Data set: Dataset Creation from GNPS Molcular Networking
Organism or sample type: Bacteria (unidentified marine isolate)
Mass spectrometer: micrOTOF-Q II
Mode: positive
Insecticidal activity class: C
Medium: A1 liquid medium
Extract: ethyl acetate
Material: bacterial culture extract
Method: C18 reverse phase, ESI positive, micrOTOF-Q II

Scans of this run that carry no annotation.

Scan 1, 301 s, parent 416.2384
78.045|3% 110.051|18% 123.075|8% 136.065|8% 154.090|5% 255.896|1% 264.008|4% 266.741|4% 278.332|3% 288.104|6%
288.183|6% 291.837|4% 304.051|8% 313.074|8% 316.976|3% 326.140|7% 329.656|3% 342.081|8% 345.006|8% 355.156|8%
365.733|2% 372.117|4% 396.219|5% 398.225|12% 413.989|5% 414.181|16% 416.236|100%

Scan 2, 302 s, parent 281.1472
91.043|3% 99.002|3% 104.044|3% 116.012|2% 120.074|3% 130.064|10% 131.054|5% 132.062|2% 147.091|23% 148.088|3%
158.079|2% 160.097|2% 262.107|3% 265.180|1% 279.095|7% 281.149|100%

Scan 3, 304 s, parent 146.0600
91.054|29% 116.047|36% 116.991|19% 117.059|33% 146.063|100%

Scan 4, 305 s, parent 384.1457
108.044|17% 110.078|20% 111.056|24% 119.064|17% 132.043|13% 135.960|16% 136.061|100% 285.070|15% 295.118|14% 304.097|11%
315.723|4% 316.967|17% 321.117|6% 329.159|17% 348.160|7% 354.208|19% 366.184|9% 382.200|10% 384.141|14%

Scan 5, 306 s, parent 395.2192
101.048|33% 113.070|88% 114.016|81% 122.074|83% 123.077|100% 239.074|78% 248.827|40% 249.146|40% 256.116|78% 261.105|50%
264.087|52% 274.179|53% 278.057|43% 281.948|22% 300.123|69% 333.117|50% 340.770|17% 366.032|41% 373.142|21%

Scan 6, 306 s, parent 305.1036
103.046|14% 109.068|14% 113.018|5% 117.056|8% 119.079|10% 122.115|9% 123.086|9% 130.080|10% 131.072|13% 134.051|8%
136.022|7% 139.027|9% 196.926|8% 261.118|11% 270.721|2% 271.152|3% 275.733|6% 277.110|72% 278.142|13% 288.122|13%
289.225|8% 290.993|7% 303.171|6% 305.108|100%

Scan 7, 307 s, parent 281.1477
91.058|3% 95.071|4% 107.081|3% 108.032|4% 110.055|4% 116.050|4% 120.078|4% 121.959|2% 127.998|2% 131.060|1%
132.062|14% 138.085|4% 147.093|6% 160.085|3% 263.152|1% 272.218|1% 279.132|7% 281.150|100%

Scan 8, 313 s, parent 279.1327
44.954|2% 98.068|10% 104.041|5% 120.082|7% 131.055|11% 132.075|11% 147.085|28% 148.101|8% 149.023|6% 261.086|3%
277.072|2% 279.136|100%

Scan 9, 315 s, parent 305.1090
96.056|3% 98.047|4% 105.051|5% 108.053|3% 110.067|3% 120.074|3% 122.074|3% 123.076|3% 124.072|4% 138.037|3%
147.089|4% 156.115|2% 169.040|3% 198.050|3% 267.264|4% 272.099|3% 276.753|2% 277.110|44% 278.122|14% 286.026|2%
286.104|3% 287.105|2% 289.119|2% 289.220|3% 303.136|4% 305.109|100%

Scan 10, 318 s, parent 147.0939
57.952|6% 84.879|19% 89.034|48% 91.054|100% 92.049|27% 95.068|18% 101.056|30% 103.048|29% 103.991|5% 104.045|30%
105.033|25% 106.943|10% 117.056|16% 118.064|52% 129.058|22%

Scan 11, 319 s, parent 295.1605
50.925|7% 91.047|4% 102.092|7% 107.063|4% 109.036|2% 115.041|12% 120.058|10% 121.099|3% 130.068|8% 135.081|6%
136.071|3% 145.081|13% 146.083|6% 147.105|6% 160.104|6% 202.120|6% 261.957|3% 262.121|12% 277.172|3% 293.205|6%
295.162|100%

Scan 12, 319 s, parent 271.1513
103.058|46% 109.075|56% 111.087|75% 118.029|54% 119.028|68% 120.042|100% 121.065|18% 126.056|90% 126.928|21% 130.078|58%
136.050|75% 137.064|65% 144.076|75% 247.823|12% 248.273|75% 255.078|98% 269.154|72%

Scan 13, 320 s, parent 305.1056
95.056|2% 110.066|1% 111.032|3% 117.054|2% 121.047|2% 122.069|5% 123.076|15% 124.079|3% 143.067|3% 227.737|1%
262.079|3% 277.114|44% 278.108|7% 303.166|2% 305.110|100%

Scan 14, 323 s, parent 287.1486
115.050|5% 122.073|7% 132.036|6% 207.038|4% 211.071|3% 268.147|4% 271.111|5% 287.150|100%

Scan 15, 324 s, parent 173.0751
91.047|16% 101.031|18% 101.859|5% 102.044|100% 103.046|32% 106.045|10% 112.021|10% 115.054|7% 122.064|10% 128.053|20%
129.054|45% 130.066|10% 132.035|8%

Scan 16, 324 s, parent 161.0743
93.051|34% 105.040|100% 106.059|18% 107.070|46% 119.069|42% 120.054|41% 132.083|42%

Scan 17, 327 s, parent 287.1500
103.054|1% 115.054|2% 121.110|4% 123.077|4% 132.068|1% 143.071|3% 150.076|3% 207.151|2% 243.287|3% 252.073|1%
253.103|1% 257.163|4% 267.140|4% 271.124|7% 287.149|100%

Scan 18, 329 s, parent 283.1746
93.070|39% 101.033|59% 107.044|76% 120.076|81% 124.079|69% 136.069|100% 254.148|54% 263.092|31% 280.855|34% 281.108|93%
283.176|73%

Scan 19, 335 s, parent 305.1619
97.062|21% 110.056|14% 117.012|6% 120.036|18% 123.080|13% 159.068|11% 259.135|19% 269.110|7% 270.004|18% 285.126|100%
288.151|9% 303.151|20% 303.379|6%

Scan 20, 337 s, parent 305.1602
94.066|1% 98.057|5% 108.070|6% 110.062|5% 115.058|5% 117.069|6% 123.072|4% 124.073|6% 139.953|3% 261.027|3%
284.248|2% 285.119|18% 286.121|14% 288.165|4% 289.079|5% 294.179|2% 303.141|7% 303.276|4% 305.159|100%

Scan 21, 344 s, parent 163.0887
93.051|46% 94.049|47% 95.057|28% 102.984|22% 103.980|6% 104.994|4% 105.066|100% 106.065|41% 109.033|31% 119.058|55%
120.047|57% 130.036|28% 131.054|30% 145.080|42% 163.089|49%

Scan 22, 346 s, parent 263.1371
92.054|5% 98.056|6% 99.082|7% 100.074|5% 102.090|4% 103.062|6% 104.052|5% 106.059|6% 107.052|42% 108.048|5%
113.095|5% 119.995|2% 120.072|5% 123.158|1% 131.923|2% 132.071|9% 134.058|5% 135.068|4% 136.066|4% 147.095|23%
148.033|2% 148.859|1% 152.072|5% 154.083|6% 259.859|4% 261.123|19% 263.138|100%

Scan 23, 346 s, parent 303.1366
113.053|6% 115.080|4% 116.062|3% 119.056|6% 123.073|4% 126.097|3% 142.065|4% 144.075|3% 145.081|3% 147.084|4%
158.060|5% 195.088|4% 202.133|4% 256.102|4% 260.271|5% 261.123|4% 267.113|5% 283.143|5% 284.123|9% 285.122|100%
286.129|14% 301.145|10% 303.138|65%

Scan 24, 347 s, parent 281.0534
103.054|6% 106.062|9% 107.068|4% 108.052|4% 118.066|4% 120.084|13% 121.074|4% 122.075|17% 123.078|28% 131.058|39%
132.064|40% 133.073|17% 135.064|5% 145.082|4% 146.083|11% 147.090|100% 148.095|22% 161.112|5% 262.092|5% 279.100|4%
281.053|31%

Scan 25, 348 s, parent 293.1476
91.050|9% 103.051|11% 104.048|3% 105.063|5% 109.078|9% 111.086|4% 118.060|3% 119.081|4% 120.077|50% 121.087|5%
123.106|4% 130.060|9% 134.063|7% 145.069|4% 147.088|25% 151.129|6% 161.110|12% 162.110|5% 167.872|4% 195.048|4%
263.145|4% 265.152|4% 270.137|4% 275.158|6% 276.236|3% 282.911|2% 291.136|4% 293.149|100%

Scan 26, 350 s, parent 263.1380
87.059|2% 91.051|4% 103.049|7% 106.063|2% 107.074|2% 109.076|2% 110.046|3% 119.058|2% 120.084|4% 123.089|1%
124.066|2% 130.062|2% 131.062|7% 132.067|5% 136.070|2% 140.043|1% 145.071|2% 147.092|11% 147.935|1% 161.125|2%
261.128|2% 263.140|100%

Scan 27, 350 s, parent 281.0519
95.060|7% 103.060|11% 104.048|12% 108.057|10% 109.059|11% 120.080|10% 122.067|24% 123.085|14% 124.074|22% 131.057|13%
132.064|51% 144.024|3% 145.070|14% 146.971|3% 147.090|100% 148.092|31% 159.984|7% 222.108|11% 261.981|10% 263.091|13%
264.062|6% 264.147|8% 265.135|13% 269.964|4% 279.131|20%

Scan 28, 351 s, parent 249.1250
93.063|12% 104.052|6% 106.070|9% 107.083|3% 113.026|4% 116.047|3% 117.059|7% 118.065|4% 120.084|31% 121.039|3%
121.112|4% 131.060|69% 132.072|62% 133.069|17% 134.070|3% 145.082|8% 146.090|4% 147.093|100% 148.092|7% 157.070|5%
171.081|4% 249.122|59%

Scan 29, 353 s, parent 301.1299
96.045|18% 103.049|35% 114.060|14% 121.048|13% 130.065|73% 134.090|12% 143.086|16% 161.104|8% 164.081|6% 251.225|8%
254.124|11% 256.002|12% 265.174|11% 266.148|12% 267.112|23% 272.132|9% 273.075|6% 277.130|16% 281.139|13% 282.125|12%
283.110|21% 284.102|83% 285.121|100% 287.310|6% 297.353|13% 299.077|12% 299.153|14% 301.129|27%

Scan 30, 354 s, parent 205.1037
91.049|11% 92.056|22% 93.064|18% 103.053|32% 104.053|60% 105.059|52% 111.059|17% 116.057|14% 117.059|22% 118.068|51%
119.060|14% 120.067|17% 121.067|16% 128.027|15% 131.056|28% 132.070|17% 136.059|11% 144.064|27% 145.076|100% 146.073|8%
148.074|14% 154.066|9% 159.086|79% 160.099|20% 173.067|14% 186.030|12% 189.105|12% 193.019|12%

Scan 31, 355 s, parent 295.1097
93.049|40% 97.067|53% 103.049|54% 105.047|62% 107.044|88% 108.042|55% 113.070|71% 116.054|54% 117.061|33% 118.041|24%
118.111|24% 120.082|37% 123.028|23% 124.079|38% 130.062|12% 157.081|22% 217.203|19% 225.854|15% 237.739|24% 261.129|50%
263.114|44% 265.851|28% 278.046|8% 292.728|28% 293.151|100%

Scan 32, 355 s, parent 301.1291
96.042|19% 97.071|5% 99.052|10% 110.059|8% 113.029|9% 117.052|9% 119.081|10% 124.073|8% 130.065|100% 131.072|10%
132.066|18% 138.063|6% 147.089|11% 159.092|7% 164.134|11% 182.077|9% 253.227|10% 260.141|9% 265.099|5% 268.149|6%
273.769|6% 281.139|15% 283.100|17% 284.107|54% 284.971|6% 285.119|48% 286.100|8% 299.075|7%

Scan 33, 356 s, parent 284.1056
108.067|63% 113.025|85% 115.044|15% 118.067|61% 119.067|73% 129.041|69% 130.055|77% 146.073|61% 147.100|44% 176.214|74%
177.911|10% 179.125|47% 267.159|81% 268.073|73% 268.152|58% 271.959|26% 282.165|100%

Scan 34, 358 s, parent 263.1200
91.046|10% 96.067|8% 98.016|7% 99.040|12% 102.033|6% 103.054|11% 104.057|21% 108.077|7% 110.086|8% 115.076|8%
118.057|5% 119.075|6% 120.082|40% 122.073|11% 123.076|24% 124.085|6% 126.039|7% 131.059|81% 132.067|60% 133.063|12%
140.060|6% 146.084|13% 147.091|100% 148.035|7% 174.144|6% 245.128|7% 247.109|8% 261.145|9%

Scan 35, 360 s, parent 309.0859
96.043|15% 103.049|8% 108.046|59% 109.046|19% 112.077|21% 115.065|12% 117.050|10% 120.081|30% 122.068|100% 123.077|14%
124.084|15% 128.116|6% 135.059|15% 147.094|18% 159.086|9% 230.110|14% 261.114|9% 267.103|26% 268.104|13% 274.146|8%
277.154|9% 277.701|7% 289.189|9% 291.202|11% 292.209|17% 293.119|12% 294.115|9% 307.141|11%

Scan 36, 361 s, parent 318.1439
101.021|5% 102.089|8% 104.047|6% 112.035|14% 115.036|4% 120.040|4% 130.068|7% 132.062|4% 140.178|2% 147.100|4%
148.111|5% 154.077|3% 255.137|6% 258.203|5% 275.202|6% 276.113|9% 285.123|11% 299.919|2% 300.125|10% 301.137|8%
315.287|1% 316.120|16% 318.141|100%

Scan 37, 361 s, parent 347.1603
105.059|2% 119.079|2% 121.073|4% 122.068|3% 123.078|5% 124.052|6% 131.093|5% 134.098|1% 136.068|4% 169.104|5%
260.147|5% 271.795|1% 274.169|2% 285.144|3% 289.118|4% 293.978|2% 302.096|5% 312.118|3% 313.096|5% 315.123|4%
318.146|3% 328.671|2% 329.135|4% 330.135|4% 331.073|3% 345.200|2% 345.374|2% 347.163|100%

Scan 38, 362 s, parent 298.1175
94.047|21% 103.051|22% 104.865|15% 121.050|20% 128.051|26% 132.044|23% 134.070|21% 145.074|21% 148.037|19% 157.046|29%
173.071|25% 206.094|15% 225.112|20% 245.103|18% 246.103|13% 253.108|29% 254.094|13% 262.131|18% 263.968|14% 267.137|20%
267.938|9% 271.135|16% 275.102|12% 279.750|9% 281.095|91% 282.092|51% 283.100|12% 296.141|100%

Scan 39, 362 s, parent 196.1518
81.048|38% 91.058|40% 93.052|30% 94.058|28% 97.030|33% 98.058|61% 99.059|55% 102.045|42% 104.044|22% 107.061|32%
108.076|40% 109.074|32% 115.079|30% 121.072|38% 122.077|100% 123.002|22% 123.079|78% 124.014|38% 124.068|25% 130.048|31%
133.079|49% 135.093|30% 136.086|41% 137.085|36% 141.179|36% 147.083|43% 169.138|29% 182.019|31%

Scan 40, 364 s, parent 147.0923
91.049|7% 103.053|5% 104.048|75% 105.052|12% 106.068|5% 117.053|5% 118.063|4% 120.077|13% 130.041|4% 131.059|100%
132.065|40% 147.092|92%

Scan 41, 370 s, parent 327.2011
106.067|5% 108.060|3% 120.080|10% 131.061|6% 132.073|12% 147.092|100% 148.093|9%

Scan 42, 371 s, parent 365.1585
108.079|2% 120.079|1% 147.092|2% 229.753|1% 230.027|1% 281.053|1% 322.943|1% 347.096|1% 348.183|1% 362.164|1%
363.209|1% 365.157|100%

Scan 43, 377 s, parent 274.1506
113.857|10% 115.051|97% 123.079|26% 125.061|13% 128.065|56% 130.056|41% 131.128|36% 132.063|37% 142.058|22% 147.088|100%
154.090|34% 167.059|36% 195.147|27% 200.062|16% 255.111|40% 256.134|45% 257.142|22%

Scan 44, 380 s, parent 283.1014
95.120|16% 100.026|24% 102.945|8% 109.109|20% 121.044|44% 132.020|6% 134.068|41% 137.104|27% 144.980|4% 232.072|21%
257.201|5% 261.328|11% 263.131|21% 264.084|68% 265.095|100% 267.121|32%

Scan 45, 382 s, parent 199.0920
89.030|4% 92.050|5% 101.036|9% 102.052|3% 103.048|30% 104.063|3% 115.062|10% 116.042|4% 117.054|7% 119.057|6%
121.027|3% 126.043|17% 127.053|100% 128.051|72% 129.047|33% 130.061|12% 140.045|6% 141.060|3% 145.064|13% 146.063|17%
152.044|8% 153.059|14% 154.064|61% 155.062|54% 156.063|12% 179.047|5% 180.056|3% 181.077|62%

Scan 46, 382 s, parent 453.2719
110.092|29% 111.105|8% 114.086|100% 119.044|24% 124.107|83% 127.135|23% 132.059|26% 136.149|27% 147.092|29% 153.139|14%
227.139|49% 261.803|11% 261.908|13% 284.181|21% 285.139|4% 290.931|8% 372.169|16% 436.224|15% 451.165|18%

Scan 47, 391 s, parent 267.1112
135.088|72% 141.061|96% 149.070|100% 249.095|89%

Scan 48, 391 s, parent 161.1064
91.050|22% 94.071|24% 103.050|18% 104.044|100% 105.041|22% 106.072|34% 117.059|25% 120.081|66% 131.047|22% 145.082|59%

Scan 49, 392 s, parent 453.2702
86.032|12% 95.052|42% 98.053|47% 105.067|34% 108.062|38% 114.051|37% 114.112|33% 124.115|34% 125.070|46% 126.112|31%
227.134|100% 283.799|4% 288.108|36% 304.230|29% 336.179|38% 451.669|15%

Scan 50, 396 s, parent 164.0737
92.047|15% 93.052|12% 94.063|11% 95.034|100% 99.127|3% 100.073|6% 105.065|28% 106.058|7% 108.041|12% 109.040|11%
117.058|11% 120.050|34% 121.061|19% 122.002|8% 122.096|5% 123.066|7% 127.026|23% 136.073|32% 164.074|11%

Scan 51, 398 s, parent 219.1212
91.052|11% 92.048|3% 93.064|5% 102.047|3% 103.048|12% 104.047|15% 105.060|13% 106.063|4% 115.058|4% 116.046|10%
117.058|32% 118.065|13% 119.066|6% 120.079|12% 130.062|7% 131.060|100% 132.069|53% 133.067|6% 144.070|13% 145.077|25%
146.077|12% 147.095|22% 148.103|3% 156.068|6% 157.076|9% 158.080|4% 159.091|23% 199.125|4%
